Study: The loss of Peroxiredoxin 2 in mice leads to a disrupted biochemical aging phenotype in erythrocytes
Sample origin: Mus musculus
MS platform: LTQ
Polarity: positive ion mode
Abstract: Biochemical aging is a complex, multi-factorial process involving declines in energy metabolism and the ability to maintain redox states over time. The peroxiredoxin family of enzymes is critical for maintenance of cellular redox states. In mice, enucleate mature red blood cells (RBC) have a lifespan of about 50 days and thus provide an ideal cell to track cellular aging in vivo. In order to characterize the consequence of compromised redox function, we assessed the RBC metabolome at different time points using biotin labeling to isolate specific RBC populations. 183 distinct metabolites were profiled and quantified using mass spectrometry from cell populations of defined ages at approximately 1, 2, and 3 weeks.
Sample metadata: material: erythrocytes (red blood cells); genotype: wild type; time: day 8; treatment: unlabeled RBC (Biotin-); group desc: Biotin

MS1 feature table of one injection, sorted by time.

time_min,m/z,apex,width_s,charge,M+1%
1.09,358.9,1.0e4,2,-,-
1.09,331.1,9.9e3,4,-,-
1.09,559.8,7.9e3,1,-,-
1.10,256.2,3.9e4,2,-,-
1.10,158.2,3.7e4,2,-,-
1.10,159.2,1.7e4,12,-,-
1.10,275.9,1.4e4,2,-,-
1.10,356.8,1.1e4,3,-,-
1.10,447.7,1.1e4,3,-,-
1.10,221.0,1.0e4,3,-,-
1.10,236.0,9.7e3,4,-,-
1.10,695.8,4.7e4,2,-,-
1.10,226.1,3.4e4,2,-,-
1.10,221.9,2.4e4,3,-,-
1.10,369.9,2.0e4,2,-,-
1.10,490.9,1.4e4,2,-,-
1.10,227.0,1.4e4,2,-,-
1.10,386.0,1.2e4,3,1,28
1.11,279.9,5.4e4,2,1,27
1.11,247.1,3.2e4,1,-,-
1.11,113.1,1.2e4,6,-,-
1.11,296.0,9.7e3,10,-,-
1.11,267.1,7.8e3,2,-,-
1.12,108.1,5.5e4,2,-,-
1.12,321.8,3.2e4,1,-,-
1.12,109.1,1.7e4,2,1,15
1.12,193.0,1.4e4,3,-,-
1.12,283.0,1.3e4,4,-,-
1.12,269.1,9.1e3,3,-,-
1.12,325.0,8.5e3,3,-,-
1.12,606.9,5.1e4,2,1,36
1.12,175.1,4.4e4,2,-,-
1.12,609.9,3.5e4,2,-,-
1.12,191.1,2.1e4,3,-,-
1.12,542.8,2.1e4,2,-,-
1.12,376.1,1.6e4,3,-,-
1.12,402.3,1.1e4,3,-,-
1.12,254.1,9.8e3,3,-,-
1.12,784.9,9.2e3,2,1,80
1.12,452.1,9.0e3,2,-,-
1.12,342.9,8.1e3,2,-,-
1.12,512.0,8.0e3,2,-,-
1.13,303.1,4.0e4,2,-,-
1.13,212.2,1.9e4,3,-,-
1.13,302.1,1.6e4,3,-,-
1.13,259.2,1.1e4,3,-,-
1.13,287.1,1.1e4,3,-,-
1.13,360.1,1.1e4,2,-,-
1.13,546.8,1.0e4,2,1,31
1.13,758.6,9.4e3,2,-,-
1.13,289.1,9.2e3,2,-,-
1.13,464.8,8.8e3,2,-,-
1.14,213.0,4.7e4,3,-,-
1.14,579.5,1.7e4,2,-,-
1.14,430.8,1.2e4,2,-,-
1.14,327.1,7.9e3,4,-,-
1.14,176.1,2.1e4,2,-,-
1.14,743.9,1.8e4,2,-,-
1.14,224.9,1.1e4,2,-,-
1.14,106.1,8.7e3,3,-,-
1.15,392.0,1.0e4,4,-,-
1.15,253.2,8.5e3,4,-,-
1.16,617.6,3.4e4,2,-,-
1.16,346.1,1.9e4,3,-,-
1.16,653.2,1.5e4,1,-,-
1.16,321.1,1.1e4,2,-,-
1.16,419.1,9.3e3,5,-,-
1.16,306.2,8.7e3,1,-,-
1.16,644.8,7.7e3,2,-,-
1.16,251.2,3.4e4,2,-,-
1.16,247.2,1.9e4,1,-,-
1.17,290.2,2.0e4,4,-,-
1.17,912.9,1.6e4,3,1,20
1.17,392.9,1.0e4,2,-,-
1.17,406.9,9.0e3,3,-,-
1.17,443.6,7.1e4,1,1,21
1.17,292.1,5.2e4,2,-,-
1.17,259.0,3.1e4,1,-,-
1.17,273.1,1.6e4,2,-,-
1.17,655.9,1.3e4,3,-,-
1.18,128.2,1.4e4,11,-,-
1.18,289.0,1.2e4,3,-,-
1.18,411.5,9.3e3,3,-,-
1.20,224.0,1.8e4,10,-,-
1.20,428.1,3.5e4,7,1,25
1.20,744.0,2.5e4,3,1,23
1.20,526.9,1.8e4,8,1,22
1.20,364.0,1.6e4,3,-,-
1.20,392.3,8.4e3,3,-,-
1.21,197.0,2.1e4,10,-,-
1.21,116.1,1.8e4,10,-,-
1.22,179.0,1.6e4,10,-,-
1.22,215.0,1.8e4,10,-,-
1.23,295.6,1.1e4,4,-,-
1.24,404.1,6.1e4,2,1,22
1.24,332.6,3.1e4,2,-,-
1.24,349.0,3.1e4,3,-,-
1.24,686.0,1.6e4,2,1,22
1.25,193.0,1.6e4,7,-,-
1.25,412.1,1.1e4,5,-,-
1.25,295.2,1.1e4,9,-,-
1.25,369.3,9.1e3,5,-,-
1.25,383.1,4.4e4,2,1,22
1.25,247.1,1.8e4,4,-,-
1.25,158.2,1.5e4,7,-,-
1.26,246.1,1.5e4,5,-,-
1.26,214.1,1.1e4,14,-,-
1.27,627.9,1.0e4,3,-,-
1.27,346.1,8.7e3,2,-,-
1.27,121.1,2.8e4,3,-,-
1.27,209.2,2.8e4,9,-,-
1.27,344.1,2.7e4,2,1,25
1.27,160.1,2.2e4,3,-,-
1.27,233.2,1.3e4,3,-,-
1.28,307.4,2.3e4,3,-,-
1.28,291.0,1.9e4,3,-,-
1.28,607.8,1.1e4,6,-,-
1.29,276.1,3.5e4,2,1,22
1.30,129.1,6.2e4,3,-,-
1.30,470.1,4.0e4,2,1,26
1.30,145.1,3.6e4,4,-,-
1.30,235.0,1.6e4,5,-,-
1.30,297.0,1.1e4,5,-,-
1.30,191.1,9.7e3,7,-,-
1.30,236.0,9.7e3,6,-,-
1.30,254.2,9.1e3,2,-,-
1.31,556.1,2.4e4,2,1,28
1.31,144.1,1.2e4,20,-,-
1.31,237.1,9.7e3,9,-,-
1.31,258.1,7.8e3,12,-,-
1.31,259.0,3.1e4,2,1,24
1.31,274.1,8.9e3,2,-,-
1.31,281.9,8.5e3,2,-,-
1.32,424.1,5.8e4,2,1,16
1.32,190.0,2.3e4,15,-,-
1.32,127.2,1.4e4,20,-,-
1.32,207.1,1.4e4,9,-,-
1.32,698.1,1.2e4,1,-,-
1.32,221.1,9.9e3,4,-,-
1.33,162.1,2.5e4,3,-,-
1.33,385.2,1.6e4,2,-,-
1.33,194.1,1.5e4,9,-,-
1.33,101.2,1.2e4,10,-,-
1.34,198.1,6.1e4,2,-,-
1.34,292.0,5.0e4,2,-,-
1.34,262.1,3.3e4,2,-,-
1.34,208.0,1.3e4,5,-,-
1.34,798.7,3.4e4,2,-,-
1.34,666.1,2.5e4,2,-,-
1.34,797.5,1.9e4,2,-,-
1.34,310.8,1.4e4,3,-,-
1.34,245.1,1.3e4,9,-,-
1.34,547.8,1.1e4,2,-,-
1.34,427.3,1.1e4,4,-,-
1.34,366.0,1.1e4,2,-,-
1.34,415.8,9.9e3,3,-,-
1.34,348.0,8.6e3,2,-,-
1.34,659.9,7.6e3,3,1,45
1.35,355.1,4.1e4,2,-,-
1.35,336.5,3.2e4,2,-,-
1.35,326.1,1.7e4,2,1,33
1.35,916.5,1.6e4,2,-,-
1.35,397.0,1.5e4,2,-,-
1.35,337.5,1.4e4,2,-,-
1.35,632.0,1.3e4,2,-,-
1.35,818.4,1.3e4,2,-,-
1.35,449.9,1.1e4,4,1,25
1.35,398.4,1.0e4,2,-,-
1.35,646.1,1.0e4,3,-,-
1.35,347.1,7.9e3,3,-,-
1.36,320.0,5.1e4,2,1,18
1.36,399.9,2.9e4,2,-,-
1.36,240.3,2.2e4,2,-,-
1.36,335.0,1.7e4,2,-,-
1.36,336.1,1.7e4,6,-,-
1.36,403.3,1.4e4,2,-,-
1.36,672.0,1.3e4,3,1,50
1.36,408.4,1.0e4,5,-,-
1.36,635.1,9.6e3,3,-,-
1.36,796.9,9.2e3,2,-,-
1.36,406.4,8.9e3,3,-,-
1.36,411.3,8.5e3,6,-,-
1.36,100.1,4.0e4,20,-,-
1.36,166.0,3.9e4,10,-,-
1.36,359.2,3.1e4,3,-,-
1.36,667.1,1.9e4,2,-,-
1.36,200.1,1.8e4,8,-,-
1.36,314.1,1.6e4,2,-,-
1.36,360.1,1.3e4,3,1,26
1.36,611.1,7.8e3,5,-,-
1.37,288.1,1.9e4,2,-,-
1.37,140.1,9.6e3,7,-,-
1.37,627.1,8.8e3,2,-,-
1.38,247.1,1.8e4,2,-,-
1.38,605.8,7.4e4,8,-,-
1.39,262.1,6.0e4,2,1,19
1.39,128.2,1.3e4,29,-,-
1.39,295.5,1.1e4,3,-,-
1.40,164.1,4.9e4,7,-,-
1.40,180.1,3.4e4,9,-,-
1.40,388.2,2.9e4,2,1,20
1.40,209.1,2.0e4,8,-,-
1.40,328.1,1.0e4,4,-,-
1.40,227.1,9.0e3,9,-,-
1.41,572.2,1.7e4,1,-,-
1.41,141.2,1.6e4,8,-,-
1.41,583.8,8.1e3,6,1,22
1.41,205.1,3.8e4,8,-,-
1.41,226.1,1.4e4,5,-,-
1.42,232.1,1.3e4,6,-,-
1.43,224.0,2.1e4,8,-,-
1.43,366.2,1.6e4,2,-,-
1.43,230.1,1.2e4,27,-,-
1.44,176.1,1.9e4,8,-,-
1.45,268.1,3.6e4,2,1,27
1.46,149.1,3.3e4,9,-,-
1.46,191.1,1.6e4,6,-,-
1.46,365.1,1.3e4,3,-,-
1.47,121.1,4.6e4,7,-,-
1.47,409.1,9.5e3,3,-,-
1.47,178.0,2.3e4,8,-,-
1.47,222.0,1.3e4,8,-,-
1.47,228.1,7.9e3,8,-,-
1.48,177.1,5.6e4,2,-,-
1.48,209.9,2.5e4,9,-,-
1.48,295.0,8.0e3,7,-,-
1.49,380.1,1.2e4,3,-,-
1.49,120.2,7.8e3,4,-,-
1.49,261.2,1.5e4,2,-,-
1.49,366.1,1.2e4,2,1,38
1.49,336.9,1.1e4,3,-,-
1.49,305.1,1.0e4,4,-,-
1.50,283.1,1.6e4,3,-,-
1.50,412.7,1.6e4,3,-,-
1.50,350.9,1.2e4,2,-,-
1.50,285.1,1.2e4,3,-,-
1.50,700.9,1.0e4,2,-,-
1.50,248.0,9.5e3,10,-,-
1.50,289.0,8.6e3,2,-,-
1.51,157.1,6.3e4,2,-,-
1.51,529.0,3.1e4,2,1,11
1.51,272.2,1.8e4,3,-,-
1.51,291.2,1.8e4,2,-,-
1.51,590.0,1.5e4,2,-,-
1.51,536.2,1.2e4,2,-,-
1.51,524.7,1.2e4,2,-,-
1.51,358.0,1.1e4,3,-,-
1.51,443.4,9.3e3,4,-,-
1.51,371.1,8.7e3,2,-,-
1.51,333.0,8.4e3,1,-,-
1.51,315.0,8.4e3,3,-,-
1.51,402.5,1.3e4,3,-,-
1.51,321.1,1.3e4,3,-,-
1.51,527.0,1.2e4,4,1,43
1.51,413.1,1.1e4,2,1,19
1.51,284.1,9.6e3,2,-,-
1.51,443.8,8.1e3,4,-,-
1.52,739.6,2.1e4,2,1,13
1.52,278.3,1.9e4,28,-,-
1.53,238.1,9.0e3,7,-,-
1.54,336.1,2.5e4,3,1,29
1.55,375.1,1.1e4,3,-,-
1.56,261.1,1.2e4,3,-,-
1.57,189.1,3.8e4,2,-,-
1.57,122.2,1.6e4,7,-,-
1.58,466.1,2.0e4,5,1,23
1.58,354.1,1.6e4,4,-,-
1.58,247.1,1.1e4,2,-,-
1.60,290.0,1.2e4,2,-,-
1.61,249.1,1.1e4,2,-,-
1.62,288.0,8.3e3,19,-,-
1.64,645.1,3.3e4,2,1,35
1.64,173.0,3.1e4,29,-,-
1.64,323.2,2.9e4,2,-,-
1.64,221.1,1.0e4,19,-,-
1.65,336.9,5.5e4,2,1,15
1.65,187.1,5.1e4,2,-,-
1.65,302.1,2.1e4,2,-,-
1.66,352.1,1.4e4,2,-,-
1.66,313.0,1.2e4,37,-,-
1.67,476.2,1.2e4,2,1,39
1.67,394.4,9.1e3,4,-,-
1.67,101.2,1.8e4,19,-,-
1.68,144.1,1.4e4,20,-,-
1.68,351.1,1.0e4,7,-,-
1.68,540.2,1.0e4,2,1,27
1.68,422.0,9.4e3,3,-,-
1.71,191.1,5.1e4,2,-,-
1.71,134.2,3.1e4,17,-,-
1.71,117.1,2.1e4,14,-,-
1.73,240.1,3.0e4,2,-,-
1.73,281.1,8.7e3,11,-,-
1.74,198.0,2.8e4,20,-,-
1.75,491.0,2.7e4,2,1,22
1.76,267.1,2.0e4,2,-,-
1.76,249.0,8.5e3,4,-,-
1.77,121.1,6.6e4,19,-,-
1.79,222.0,1.2e4,20,-,-
1.79,225.0,1.0e4,20,-,-
1.79,236.0,9.8e3,13,-,-
1.79,232.1,7.4e4,2,-,-
1.81,419.1,1.3e4,2,1,40
1.81,120.2,7.8e3,19,-,-
1.82,211.0,1.9e4,19,-,-
1.82,105.1,1.8e4,19,-,-
1.82,214.1,1.5e4,9,-,-
1.82,329.2,1.1e4,16,-,-
1.83,185.1,4.8e4,4,-,-
1.84,295.2,1.6e4,4,-,-
1.85,302.2,4.0e4,2,1,26
1.85,368.1,1.7e4,3,1,36
1.85,304.1,1.4e4,2,-,-
1.85,568.1,1.2e4,3,-,-
1.85,360.2,9.9e3,2,-,-
1.85,311.7,9.7e3,2,-,-
1.85,332.0,8.3e3,2,-,-
1.85,342.0,7.8e3,2,-,-
1.86,234.0,7.3e4,16,-,-
1.86,243.1,2.7e4,2,-,-
1.86,305.0,2.6e4,2,-,-
1.86,308.1,2.6e4,2,-,-
1.86,243.8,2.0e4,2,-,-
1.86,368.6,1.8e4,2,-,-
1.86,287.0,1.5e4,2,-,-
1.86,446.1,1.5e4,2,-,-
1.86,274.1,1.3e4,2,-,-
1.86,380.2,1.3e4,2,-,-
1.86,273.1,1.2e4,2,-,-
1.86,258.1,9.1e3,13,-,-
1.86,320.0,9.0e3,2,-,-
1.86,366.1,9.0e3,3,1,39
1.87,172.2,7.9e4,2,-,-
1.87,235.0,2.1e4,7,-,-
1.87,390.1,1.6e4,1,-,-
1.87,307.4,1.2e4,2,-,-
1.87,336.1,1.2e4,2,-,-
1.87,319.0,1.1e4,4,-,-
1.87,338.0,9.1e3,3,-,-
1.88,247.1,5.8e4,2,1,21
1.88,208.1,1.3e4,20,-,-
1.89,330.9,9.9e3,7,-,-
1.89,225.1,1.8e4,5,-,-
1.90,419.1,2.3e4,2,-,-
1.91,295.0,9.4e3,5,-,-
1.94,219.1,1.3e4,4,-,-
1.94,491.2,8.5e3,2,-,-
1.95,160.1,2.6e4,6,-,-
1.96,436.1,6.2e4,2,1,24
1.98,217.1,4.0e4,22,-,-
1.98,240.1,1.8e4,2,-,-
1.98,245.1,1.7e4,2,-,-
1.99,246.0,1.6e4,20,-,-
1.99,299.0,8.4e3,10,-,-
2.00,295.3,9.6e3,3,-,-
2.01,184.1,1.8e4,42,-,-
2.02,194.1,2.1e4,42,-,-
2.03,316.1,6.0e4,2,1,19
2.03,276.1,4.4e4,2,1,22
2.04,256.1,2.9e4,2,-,-
2.04,527.1,1.3e4,2,1,39
2.04,409.0,1.7e4,3,1,31
2.05,242.1,4.0e4,2,-,-
2.05,303.9,1.2e4,2,-,-
2.05,243.1,1.2e4,3,-,-
2.05,319.0,8.9e3,2,-,-
2.06,461.1,8.6e3,3,-,-
2.06,445.1,3.1e4,2,1,24
2.06,295.8,1.2e4,4,-,-
2.07,394.4,1.1e4,4,-,-
2.07,293.2,1.0e4,2,-,-
2.07,384.1,8.6e3,3,-,-
2.08,205.1,7.9e4,2,-,-
2.08,206.1,3.2e4,3,-,-
2.08,225.1,1.9e4,3,-,-
2.11,229.0,2.1e4,4,-,-
2.11,255.1,1.8e4,4,-,-
2.11,296.2,1.2e4,2,-,-
2.12,201.0,2.3e4,42,-,-
2.12,228.1,1.3e4,7,-,-
2.12,392.0,1.0e4,6,-,-
2.12,141.2,1.4e4,52,-,-
2.12,558.4,1.0e4,3,1,42
2.12,120.2,9.5e3,20,-,-
2.14,121.1,7.1e4,20,1,16
2.15,402.3,9.8e3,3,-,-
2.15,284.1,9.5e3,3,-,-
2.15,533.1,8.0e3,2,-,-
2.16,198.0,3.3e4,22,-,-
2.18,146.1,4.3e4,2,-,-
2.18,145.1,2.2e4,21,-,-
2.18,129.1,5.7e4,3,-,-
2.19,300.1,2.5e4,2,-,-
2.19,300.9,1.6e4,2,-,-
2.19,295.4,1.4e4,4,-,-
2.19,599.4,1.3e4,1,-,-
2.19,259.9,1.0e4,20,-,-
2.21,603.9,9.4e3,3,-,-
2.21,344.0,9.0e3,2,-,-
2.22,232.1,5.2e4,2,-,-
2.22,417.3,4.7e4,2,-,-
